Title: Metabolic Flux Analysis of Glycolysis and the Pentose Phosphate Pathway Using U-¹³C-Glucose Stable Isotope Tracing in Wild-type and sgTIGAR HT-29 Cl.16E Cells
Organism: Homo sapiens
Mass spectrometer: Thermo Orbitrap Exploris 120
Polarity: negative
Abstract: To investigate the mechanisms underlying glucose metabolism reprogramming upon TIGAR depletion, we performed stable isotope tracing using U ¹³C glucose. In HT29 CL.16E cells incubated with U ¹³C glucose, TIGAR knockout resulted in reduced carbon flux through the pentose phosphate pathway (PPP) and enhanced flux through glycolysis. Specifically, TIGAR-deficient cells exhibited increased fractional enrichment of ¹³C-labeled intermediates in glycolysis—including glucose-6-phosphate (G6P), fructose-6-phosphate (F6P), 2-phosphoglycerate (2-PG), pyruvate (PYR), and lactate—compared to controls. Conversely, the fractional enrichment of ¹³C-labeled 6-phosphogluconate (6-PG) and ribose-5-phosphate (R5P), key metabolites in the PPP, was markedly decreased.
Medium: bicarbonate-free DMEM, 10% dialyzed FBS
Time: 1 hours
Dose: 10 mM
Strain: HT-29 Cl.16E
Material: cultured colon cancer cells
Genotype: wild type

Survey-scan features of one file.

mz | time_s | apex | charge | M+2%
748.8489 | 223 | 7.1e5 | 1 | -
818.7855 | 223 | 6.8e5 | 1 | 86
722.8060 | 223 | 6.3e5 | 1 | 41
916.7625 | 223 | 4.1e5 | - | -
159.9923 | 223 | 3.7e5 | - | -
90.0188 | 223 | 3.2e5 | - | -
338.9291 | 223 | 2.8e5 | - | -
430.8727 | 223 | 2.7e5 | - | -
1016.7368 | 223 | 2.6e5 | - | -
113.0244 | 224 | 1.2e6 | - | -
720.8084 | 224 | 7.9e5 | - | -
1038.7832 | 224 | 7.1e5 | 1 | 66
332.8959 | 224 | 2.4e5 | - | -
436.9063 | 224 | 2.1e5 | - | -
72.0975 | 224 | 2.1e5 | - | -
760.7434 | 224 | 1.9e5 | - | -
89.0429 | 224 | 1.0e6 | - | -
944.8036 | 224 | 3.8e5 | - | -
82.7619 | 224 | 2.5e5 | - | -
154.0623 | 224 | 2.0e5 | - | -
940.8066 | 224 | 1.4e6 | 1 | 68
622.8314 | 224 | 1.1e6 | 1 | -
454.9175 | 224 | 6.2e5 | - | -
526.8519 | 224 | 6.1e5 | 1 | -
71.8755 | 224 | 4.7e5 | - | -
918.7600 | 224 | 3.8e5 | 1 | -
626.8268 | 224 | 2.3e5 | - | -
427.8809 | 224 | 2.0e5 | - | -
203.0866 | 224 | 1.0e6 | - | -
453.9232 | 224 | 6.5e5 | - | -
846.8262 | 224 | 5.0e5 | - | -
238.9939 | 225 | 1.4e6 | - | -
152.9959 | 225 | 6.8e5 | - | -
167.0657 | 225 | 6.3e5 | - | -
201.0255 | 226 | 1.4e6 | - | -
105.0379 | 226 | 1.1e6 | - | -
87.0273 | 226 | 2.4e5 | - | -
149.0551 | 226 | 3.6e5 | - | -
89.0429 | 226 | 1.1e6 | - | -
85.0295 | 226 | 7.2e5 | - | -
76.0396 | 226 | 2.6e5 | - | -
152.9959 | 227 | 1.1e6 | - | -
114.0561 | 227 | 8.2e5 | - | -
134.0473 | 227 | 4.0e5 | - | -
130.0874 | 228 | 8.1e5 | - | -
88.0404 | 228 | 5.0e5 | - | -
826.8560 | 228 | 6.9e5 | 1 | -
1038.7833 | 228 | 4.3e5 | 1 | -
338.9290 | 228 | 2.9e5 | - | -
120.0316 | 228 | 2.4e5 | - | -
984.7385 | 228 | 2.2e5 | - | -
940.8066 | 229 | 1.2e6 | 1 | 72
882.7649 | 229 | 1.1e6 | 1 | -
356.9410 | 229 | 5.3e5 | - | -
982.7403 | 229 | 5.1e5 | - | -
944.8037 | 229 | 2.5e5 | 1 | -
926.8311 | 229 | 2.2e5 | - | -
788.7849 | 229 | 2.0e5 | - | -
532.9249 | 229 | 1.8e6 | 1 | 26
686.8110 | 229 | 1.5e6 | 1 | 52
310.9344 | 229 | 7.8e5 | - | -
408.9113 | 229 | 6.9e5 | - | -
748.8491 | 229 | 5.6e5 | 1 | 11
846.8260 | 229 | 5.0e5 | - | -
604.8653 | 229 | 4.8e5 | 1 | 49
552.8944 | 229 | 4.7e5 | - | -
82.7619 | 229 | 2.4e5 | - | -
132.9464 | 229 | 2.0e6 | 1 | -
784.7880 | 229 | 1.3e6 | 1 | 57
728.8790 | 229 | 1.2e6 | 1 | 48
588.8340 | 229 | 9.5e5 | 1 | 48
650.8715 | 229 | 8.1e5 | - | -
506.8883 | 229 | 6.0e5 | - | -
71.8755 | 229 | 4.1e5 | - | -
828.8541 | 229 | 4.1e5 | 1 | -
490.8569 | 229 | 2.8e5 | - | -
494.9565 | 229 | 2.7e5 | - | -
202.0263 | 229 | 2.2e5 | - | -
352.9307 | 229 | 2.0e5 | - | -
355.9193 | 229 | 2.0e5 | - | -
392.8800 | 229 | 2.0e5 | - | -
352.9592 | 229 | 1.9e5 | - | -
72.0975 | 229 | 1.9e5 | - | -
630.9018 | 230 | 2.0e6 | - | -
148.0074 | 230 | 7.8e5 | - | -
884.7633 | 230 | 7.7e5 | 1 | 31
632.8997 | 230 | 7.6e5 | 1 | 22
980.7416 | 230 | 7.3e5 | - | -
142.9752 | 230 | 3.6e5 | - | -
396.9794 | 230 | 3.4e5 | - | -
299.0025 | 230 | 3.0e5 | - | -
436.9062 | 230 | 2.4e5 | - | -
245.9844 | 230 | 3.5e5 | - | -
201.0710 | 230 | 3.5e5 | 1 | -
924.8329 | 230 | 3.3e5 | - | -
132.9467 | 230 | 1.4e6 | - | -
690.8072 | 230 | 2.5e5 | - | -
631.9053 | 230 | 3.1e5 | - | -
866.7910 | 230 | 2.8e5 | - | -
203.0231 | 230 | 2.4e5 | - | -
148.0074 | 231 | 8.5e5 | - | -
86.0070 | 231 | 2.2e5 | - | -
508.8868 | 231 | 1.9e5 | - | -
762.7413 | 231 | 1.9e5 | - | -
348.9498 | 231 | 1.9e5 | - | -
446.9268 | 231 | 3.1e5 | - | -
78.9590 | 231 | 2.7e5 | - | -
544.9039 | 231 | 2.7e5 | - | -
250.9728 | 232 | 4.7e5 | - | -
768.8141 | 232 | 3.1e5 | - | -
964.7679 | 232 | 2.1e5 | - | -
712.9049 | 232 | 1.9e5 | 1 | 35
516.9510 | 232 | 3.8e5 | 1 | 23
201.0255 | 232 | 1.5e6 | - | -
211.0823 | 233 | 1.3e6 | 1 | -
418.9740 | 233 | 5.7e5 | 1 | 17
159.9654 | 233 | 4.6e5 | - | -
670.8372 | 233 | 4.1e5 | - | -
614.9281 | 233 | 3.0e5 | - | -
320.9971 | 233 | 7.1e5 | 1 | -
88.0404 | 233 | 5.0e5 | - | -
223.0200 | 233 | 4.6e5 | - | -
118.0510 | 234 | 1.3e6 | 1 | -
112.9856 | 234 | 6.6e5 | - | -
119.0170 | 234 | 4.4e5 | - | -
221.0307 | 234 | 1.2e6 | 1 | -
161.0455 | 234 | 7.5e5 | 1 | -
113.0244 | 234 | 7.3e5 | 1 | -
159.9654 | 234 | 5.2e5 | - | -
85.0295 | 234 | 5.2e5 | - | -
399.1508 | 234 | 3.9e5 | 1 | -
118.0412 | 234 | 2.5e5 | - | -
259.0225 | 234 | 2.2e5 | - | -
83.0251 | 234 | 2.2e5 | - | -
311.0985 | 234 | 3.4e5 | 1 | -
235.9737 | 234 | 2.9e5 | - | -
71.0139 | 234 | 2.8e5 | - | -
181.0718 | 234 | 2.1e5 | - | -
347.0750 | 234 | 2.7e5 | 1 | 37
85.0043 | 235 | 6.4e5 | - | -
572.8601 | 235 | 2.6e5 | - | -
159.9654 | 235 | 4.7e5 | - | -
654.8632 | 236 | 2.0e5 | 1 | -
143.9914 | 236 | 2.7e5 | - | -
217.0030 | 237 | 6.2e5 | - | -
85.0043 | 237 | 6.3e5 | - | -
132.0303 | 237 | 4.1e5 | - | -
272.0541 | 237 | 2.7e5 | 1 | -
242.0435 | 238 | 9.3e5 | 1 | -
168.9893 | 238 | 3.4e5 | - | -
162.9399 | 238 | 2.8e5 | - | -
173.0568 | 239 | 8.7e5 | 1 | -
159.9654 | 239 | 4.3e5 | - | -
143.9914 | 239 | 3.9e5 | - | -
116.9725 | 240 | 5.0e5 | - | -
143.9915 | 240 | 3.9e5 | - | -
154.9474 | 240 | 3.4e5 | - | -
118.9695 | 240 | 2.0e5 | - | -
112.9856 | 241 | 4.5e5 | - | -
172.9579 | 241 | 2.3e5 | - | -
119.9470 | 241 | 2.0e5 | - | -
146.9660 | 241 | 7.0e5 | - | -
194.9059 | 241 | 1.9e5 | - | -
188.0095 | 242 | 4.5e5 | - | -
149.0455 | 242 | 7.1e5 | - | -
75.0088 | 242 | 5.5e5 | - | -
105.0193 | 242 | 5.1e5 | 1 | -
112.9856 | 243 | 5.7e5 | - | -
228.0280 | 243 | 5.3e5 | 1 | -
179.0561 | 243 | 4.6e5 | 1 | -
116.9286 | 243 | 4.2e5 | - | -
231.0025 | 243 | 1.0e6 | 1 | -
271.0912 | 243 | 2.8e5 | - | -
71.0139 | 243 | 2.6e5 | - | -
272.0626 | 243 | 2.3e5 | - | -
112.0404 | 243 | 2.0e5 | - | -
149.0456 | 243 | 1.7e6 | 1 | -
220.0074 | 243 | 6.6e5 | - | -
112.9856 | 243 | 5.6e5 | - | -
203.9835 | 243 | 2.8e5 | - | -
84.0455 | 243 | 2.2e5 | - | -
294.0571 | 243 | 2.0e5 | - | -
442.1564 | 243 | 1.9e5 | - | -
188.0096 | 244 | 1.1e6 | 1 | 35
92.0345 | 244 | 5.0e5 | - | -
365.0941 | 244 | 2.5e5 | - | -
304.0441 | 244 | 2.4e5 | - | -
139.0433 | 244 | 1.4e6 | - | -
173.0931 | 244 | 4.0e5 | 1 | -
182.0571 | 244 | 3.8e5 | - | -
463.0713 | 244 | 2.0e5 | - | -
288.0701 | 244 | 1.2e6 | 1 | -
124.0074 | 244 | 5.7e5 | - | -
235.9815 | 244 | 1.9e5 | - | -
164.0717 | 245 | 2.8e5 | - | -
143.9915 | 245 | 2.3e5 | - | -
201.0255 | 246 | 1.4e6 | - | -
146.9660 | 246 | 7.3e5 | - | -
92.0345 | 246 | 4.7e5 | - | -
168.9894 | 246 | 4.2e5 | - | -
